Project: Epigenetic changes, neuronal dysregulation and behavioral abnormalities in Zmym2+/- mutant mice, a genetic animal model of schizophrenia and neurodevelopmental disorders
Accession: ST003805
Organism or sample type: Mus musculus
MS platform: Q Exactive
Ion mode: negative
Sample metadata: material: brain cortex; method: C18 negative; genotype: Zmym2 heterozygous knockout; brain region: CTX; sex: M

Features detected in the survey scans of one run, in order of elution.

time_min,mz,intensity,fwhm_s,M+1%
19.25,146.011,9.7e5,3,-
19.25,136.891,8.2e5,19,-
19.26,133.999,1.9e6,6,-
19.26,110.007,8.1e5,4,-
19.27,146.011,1.1e6,6,-
19.28,133.999,1.6e6,1,-
19.32,131.036,8.9e5,1,7
19.32,157.052,3.0e5,1,-
19.33,141.019,3.9e5,2,-
19.33,133.999,1.8e6,3,-
19.33,130.041,4.1e5,1,-
19.34,110.007,8.1e5,3,-
19.34,107.036,6.0e5,2,-
19.34,134.894,2.4e6,3,-
19.34,150.991,9.6e5,15,-
19.34,149.989,7.4e5,1,-
19.34,121.029,6.8e5,14,-
19.34,149.988,6.7e5,5,-
19.34,141.017,6.1e5,7,-
19.39,133.999,1.7e6,2,-
19.39,146.966,5.1e5,10,-
19.39,134.894,1.9e6,2,-
19.39,337.236,3.0e5,5,16
19.42,134.894,1.9e6,4,-
19.42,149.989,5.9e5,2,-
19.44,133.999,1.9e6,3,-
19.44,146.011,9.8e5,3,-
19.45,130.041,3.0e5,1,-
19.48,133.999,1.9e6,3,-
19.48,146.011,1.0e6,4,-
19.48,110.007,7.7e5,10,-
19.48,83.025,6.2e5,2,-
19.48,107.036,5.8e5,3,5
19.48,131.036,1.1e6,1,6
19.48,157.052,4.8e5,1,-
19.48,145.052,3.6e5,3,-
19.48,172.062,3.4e5,2,-
19.48,120.057,3.2e5,3,-
19.48,133.052,3.1e5,2,-
19.48,171.067,3.0e5,2,-
19.49,107.044,3.3e5,2,-
19.50,339.326,2.4e6,5,24
19.50,365.342,2.0e6,3,28
19.52,134.894,1.7e6,7,-
19.52,150.991,7.7e5,2,-
19.57,133.999,1.9e6,8,-
19.57,146.011,1.1e6,3,-
19.57,150.991,1.0e6,3,-
19.57,149.988,8.4e5,12,-
19.57,149.988,6.7e5,6,-
19.60,134.895,1.3e6,2,-
19.60,131.036,9.5e5,1,-
19.60,150.991,7.7e5,5,-
19.60,141.017,6.9e5,12,-
19.60,83.025,6.0e5,2,-
19.60,107.036,5.4e5,2,-
19.60,130.041,5.4e5,1,-
19.60,107.044,4.0e5,1,-
19.60,120.057,3.8e5,1,-
19.60,157.052,3.6e5,1,-
19.60,132.057,3.0e5,1,-
19.60,133.052,2.8e5,1,-
19.64,145.052,4.8e5,1,-
19.64,90.009,4.6e5,1,-
19.64,107.044,3.8e5,3,-
19.64,149.977,2.9e5,5,-
19.66,146.011,8.8e5,6,-
19.66,83.025,6.1e5,1,-
19.66,107.036,4.4e5,2,8
19.66,133.999,1.8e6,3,-
19.66,134.894,1.5e6,2,-
19.66,110.007,7.0e5,5,-
19.67,149.975,3.4e5,1,-
19.70,134.894,1.6e6,1,-
19.70,146.011,1.1e6,2,-
19.70,150.991,9.1e5,9,-
19.70,121.029,6.9e5,16,-
19.71,133.999,1.4e6,1,-
19.74,133.999,1.5e6,1,-
19.76,131.036,6.9e5,1,-
19.76,90.009,3.0e5,1,-
19.77,146.011,7.2e5,2,-
19.79,134.894,1.3e6,6,-
19.79,146.011,8.7e5,2,-
19.83,134.894,1.6e6,2,-
19.83,146.011,1.1e6,4,-
19.83,89.024,5.2e5,18,-
19.83,107.996,3.8e5,4,-
19.85,156.012,3.4e5,3,21
19.85,131.036,2.5e6,1,5
19.85,133.999,1.9e6,5,-
19.85,107.036,1.6e6,1,-
19.85,145.052,1.6e6,1,-
19.85,134.894,1.5e6,5,-
19.85,90.009,1.3e6,1,-
19.85,150.991,9.7e5,4,-
19.85,83.025,9.7e5,1,-
19.85,130.041,9.4e5,1,-
19.85,157.052,8.6e5,1,-
19.85,116.025,8.1e5,1,-
19.85,110.007,7.8e5,4,-
19.85,172.063,7.3e5,1,-
19.85,120.057,5.9e5,1,7
19.85,133.052,5.6e5,1,-
19.85,118.041,5.4e5,1,-
19.85,91.030,5.2e5,1,-
19.85,92.025,4.8e5,1,-
19.85,132.057,4.3e5,1,-
19.85,147.068,4.2e5,1,-
19.85,171.067,3.9e5,1,-
19.85,155.036,3.9e5,1,-
19.85,213.089,3.8e5,1,-
19.85,159.067,3.2e5,1,-
19.85,158.047,3.2e5,1,-
19.85,186.078,3.2e5,1,-
19.85,143.036,3.2e5,2,-
19.86,131.036,4.1e5,1,-
19.88,150.991,6.4e5,1,-
19.88,149.989,7.5e5,3,-
19.88,83.025,4.5e5,1,-
19.89,107.036,5.2e5,1,-
19.89,133.052,3.4e5,1,-
19.89,107.044,2.9e5,1,-
19.91,133.999,1.6e6,2,-
19.91,131.036,1.5e6,1,-
19.91,90.009,1.2e6,1,-
19.91,145.052,8.5e5,1,-
19.91,157.052,4.3e5,1,-
19.91,172.062,3.6e5,1,-
19.91,120.057,3.5e5,1,-
19.91,117.020,3.5e5,1,-
19.91,92.025,3.4e5,1,-
19.91,118.041,3.4e5,1,-
19.91,91.030,3.3e5,1,-
19.91,132.057,2.9e5,1,-
19.91,89.014,2.8e5,2,-
19.92,146.011,9.6e5,3,-
19.92,150.991,8.7e5,3,-
19.92,110.007,6.9e5,5,-
19.92,133.052,3.0e5,1,-
19.95,83.025,5.1e5,1,5
19.96,107.036,6.3e5,2,-
19.96,130.041,5.8e5,2,-
19.96,157.052,4.0e5,2,-
19.96,172.063,3.2e5,2,-
19.96,131.036,1.1e6,2,6
19.97,145.052,6.2e5,2,-
19.98,133.999,1.3e6,1,-
